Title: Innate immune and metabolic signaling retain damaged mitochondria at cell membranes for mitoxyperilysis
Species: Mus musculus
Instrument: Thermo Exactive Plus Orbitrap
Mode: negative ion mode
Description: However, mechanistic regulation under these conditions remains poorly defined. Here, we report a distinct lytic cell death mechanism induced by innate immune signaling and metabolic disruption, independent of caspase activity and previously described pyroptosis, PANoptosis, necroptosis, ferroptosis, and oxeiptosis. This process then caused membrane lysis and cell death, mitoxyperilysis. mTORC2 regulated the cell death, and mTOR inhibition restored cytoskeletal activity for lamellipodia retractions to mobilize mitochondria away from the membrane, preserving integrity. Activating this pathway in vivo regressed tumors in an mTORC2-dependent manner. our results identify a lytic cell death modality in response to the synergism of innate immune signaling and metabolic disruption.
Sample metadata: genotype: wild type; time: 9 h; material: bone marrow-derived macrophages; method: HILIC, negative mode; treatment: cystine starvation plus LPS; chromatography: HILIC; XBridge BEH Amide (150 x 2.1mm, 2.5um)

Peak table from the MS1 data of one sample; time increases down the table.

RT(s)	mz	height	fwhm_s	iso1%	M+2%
588	459.1656	5.8e4	22	-	-
588	821.5208	5.5e4	31	-	-
588	208.9343	4.8e4	12	-	-
588	716.3007	4.0e4	19	-	-
590	315.0573	7.0e5	14	13	34
590	204.0664	4.4e5	24	13	-
590	221.8002	3.0e5	46	-	-
590	567.2471	1.7e5	14	-	-
590	809.5200	1.0e5	55	-	-
590	194.9056	1.0e5	24	-	-
590	208.0138	9.2e4	12	-	-
590	233.0929	9.1e4	14	-	-
590	275.1068	7.9e4	19	-	-
590	201.0767	7.3e4	74	-	-
590	285.1257	6.6e4	72	-	-
590	227.7936	5.4e4	14	-	-
590	130.9311	5.0e4	36	-	-
590	203.0924	4.5e4	131	-	-
590	174.0851	3.7e4	26	-	-
593	71.0498	3.0e5	10	-	-
593	188.0927	1.7e5	12	-	-
593	398.2657	1.2e5	12	-	-
593	772.5164	1.1e5	19	-	-
593	844.4919	1.1e5	24	40	-
593	300.0671	9.5e4	119	-	-
593	367.2439	4.9e4	29	-	-
593	346.1172	4.2e4	68	-	-
593	156.8777	3.8e4	39	-	-
595	810.5317	6.1e5	58	-	-
595	784.5169	3.1e5	22	53	-
595	87.0085	2.3e5	60	-	-
595	818.4746	1.6e5	24	44	32
595	172.9986	1.5e5	10	-	-
595	782.5003	1.5e5	22	45	-
595	133.0505	1.2e5	55	-	-
595	840.4587	1.1e5	19	-	-
595	868.4897	9.8e4	26	52	-
595	101.0066	8.7e4	22	-	-
595	866.4737	7.3e4	24	-	-
595	202.0906	7.1e4	31	-	-
595	214.8328	4.4e4	29	-	-
595	198.1135	4.1e4	24	-	-
595	197.0431	4.0e4	10	-	-
597	758.5014	8.8e5	22	47	-
597	373.0992	8.4e5	14	16	34
597	392.1824	5.2e5	12	19	-
597	812.5482	4.3e5	62	45	21
597	83.9911	4.0e5	12	-	-
597	171.8318	3.8e5	10	-	-
597	774.5322	3.2e5	26	48	16
597	748.5325	2.9e5	10	-	-
597	360.1596	2.8e5	22	17	-
597	483.2723	2.5e5	10	-	-
597	750.5485	2.2e5	10	46	-
597	396.1362	2.1e5	14	-	-
597	398.1040	2.0e5	106	-	-
597	428.1591	1.8e5	12	-	-
597	746.5151	1.8e5	10	-	-
597	846.5079	1.4e5	29	47	34
597	559.3043	1.3e5	7	-	-
597	537.3187	1.3e5	7	-	-
597	130.0133	1.3e5	12	-	-
597	613.2327	1.2e5	14	-	-
597	514.2834	1.0e5	14	-	-
597	398.1331	7.4e4	14	-	-
597	673.4840	6.8e4	79	-	-
597	94.0297	6.7e4	24	-	-
597	790.4436	6.5e4	19	-	-
597	730.4681	5.2e4	12	-	-
597	152.0353	4.7e4	36	-	-
597	141.9967	4.5e4	19	-	-
597	175.0013	4.4e4	51	-	-
597	358.0905	4.4e4	24	-	-
600	557.2889	7.9e5	10	27	-
600	734.5009	3.5e5	27	48	12
600	722.5149	3.5e5	10	51	-
600	535.3031	2.9e5	10	22	-
600	430.1205	2.8e5	12	-	-
600	533.2874	2.7e5	12	33	-
600	394.1440	2.4e5	14	-	-
600	351.1382	2.3e5	17	-	-
600	746.4993	2.1e5	22	38	-
600	245.1389	1.1e5	17	-	-
600	432.1177	9.8e4	12	-	-
600	367.1330	9.4e4	24	-	-
600	179.0349	9.2e4	17	-	-
600	619.3380	8.5e4	22	-	-
600	417.1253	8.5e4	29	-	-
600	295.1184	7.1e4	34	-	-
600	173.0454	6.9e4	31	-	-
600	838.5646	6.4e4	77	-	-
600	773.5197	5.1e4	17	-	-
600	800.5473	4.0e4	50	-	-
600	304.1066	3.8e4	41	-	-
602	134.0472	5.9e5	17	-	-
602	353.1174	5.1e5	14	19	-
602	356.1030	3.1e5	14	-	-
602	295.0755	2.9e5	12	-	-
602	389.0941	2.4e5	14	-	-
602	296.0821	2.2e5	14	-	-
602	511.3035	2.1e5	10	-	-
602	820.5652	1.8e5	10	62	36
602	390.1700	1.6e5	12	-	-
602	766.5422	1.5e5	12	-	-
602	726.5464	1.4e5	12	-	-
602	792.5343	1.3e5	7	-	-
602	426.1467	1.3e5	12	-	-
602	336.0515	1.2e5	22	-	-
602	333.0564	9.9e4	14	-	-
602	256.1009	9.7e4	27	-	-
602	365.1639	9.3e4	17	-	-
602	255.1136	9.1e4	14	-	-
602	391.0908	8.7e4	10	-	-
602	170.0821	8.3e4	12	-	-
602	184.0978	6.5e4	26	-	-
602	212.8348	4.6e4	36	-	-
602	382.1521	4.5e4	27	-	-
602	748.5169	3.9e4	41	-	-
605	794.5498	3.7e5	12	50	24
605	529.2561	3.5e5	10	-	-
605	706.4688	2.0e5	24	36	-
605	171.8317	1.9e5	12	-	-
605	356.2187	1.5e5	10	-	-
605	284.0552	1.2e5	31	-	-
605	818.5938	1.1e5	10	-	-
605	728.5622	9.4e4	19	-	-
605	780.5707	9.0e4	12	-	-
605	392.1955	8.3e4	10	-	-
605	763.5365	8.1e4	19	-	-
605	171.1389	7.8e4	127	-	-
605	668.2945	6.4e4	17	-	-
605	704.4526	5.6e4	27	-	-
605	314.0829	5.1e4	43	-	-
605	329.1902	3.8e4	29	-	-
607	270.1165	5.7e5	34	14	-
607	700.5309	4.7e5	15	41	-
607	742.5409	3.6e5	12	46	-
607	279.1112	2.8e5	12	-	-
607	766.5191	2.7e5	10	47	-
607	176.0386	2.3e5	12	-	-
607	768.5348	2.0e5	10	50	-
607	564.2496	8.3e4	10	-	-
607	281.1083	8.0e4	12	-	-
607	720.4845	5.5e4	22	-	-
607	138.0196	4.3e4	51	-	-
610	135.8947	5.8e5	53	4	26
610	169.9916	5.4e5	15	-	-
610	507.2721	5.3e5	12	26	-
610	744.5570	3.2e5	12	41	-
610	716.5256	2.9e5	10	42	-
610	381.1487	2.3e5	29	-	-
610	241.0827	2.2e5	19	-	-
610	740.5021	2.0e5	7	-	-
610	142.0508	1.8e5	12	-	-
610	148.0437	1.4e5	15	-	-
610	306.0933	1.1e5	32	-	-
610	219.0872	1.1e5	15	-	-
610	495.2717	1.1e5	7	-	-
610	714.5099	9.0e4	7	-	-
610	792.5782	6.3e4	10	-	-
610	308.0903	4.8e4	27	-	-
610	157.0869	4.6e4	127	-	-
610	505.2564	4.3e4	17	-	-
610	804.5424	4.2e4	24	-	-
612	498.2887	9.0e5	15	28	-
612	376.1334	3.2e5	12	-	-
612	412.1100	2.7e5	12	-	-
612	483.2721	2.4e5	10	-	-
612	688.4946	9.1e4	10	48	-
612	414.1070	8.8e4	10	-	-
612	236.0328	7.1e4	48	-	-
612	379.1330	5.7e4	12	-	-
612	129.0921	5.1e4	132	-	-
614	481.2566	5.7e5	12	25	-
614	132.9001	2.2e5	55	-	-
614	378.1490	1.9e5	15	-	-
614	263.0524	1.0e5	22	-	-
614	227.0671	5.9e4	39	-	-
614	318.0912	5.9e4	10	-	-
614	149.0277	4.2e4	41	-	-
614	324.0936	4.1e4	15	-	-
614	108.0452	3.8e4	22	-	-
617	526.1643	4.5e5	17	27	-
617	283.2638	2.6e5	137	23	-
617	122.0611	1.8e5	24	-	-
617	528.2723	9.0e4	10	-	-
617	483.3180	7.8e4	10	-	-
617	845.6344	5.3e4	12	-	-
617	797.5138	5.1e4	10	-	-
617	169.0637	4.4e4	56	-	-
617	138.8900	4.0e4	75	-	-
617	519.2944	3.9e4	10	-	-
619	89.0242	6.5e5	17	-	-
619	739.5541	5.3e5	10	42	26
619	65.0140	2.6e5	80	-	-
619	197.8077	2.0e5	29	-	-
619	195.8107	1.7e5	36	-	-
619	154.0370	1.6e5	22	-	-
619	819.6173	1.3e5	12	71	-
619	848.6541	1.3e5	15	-	-
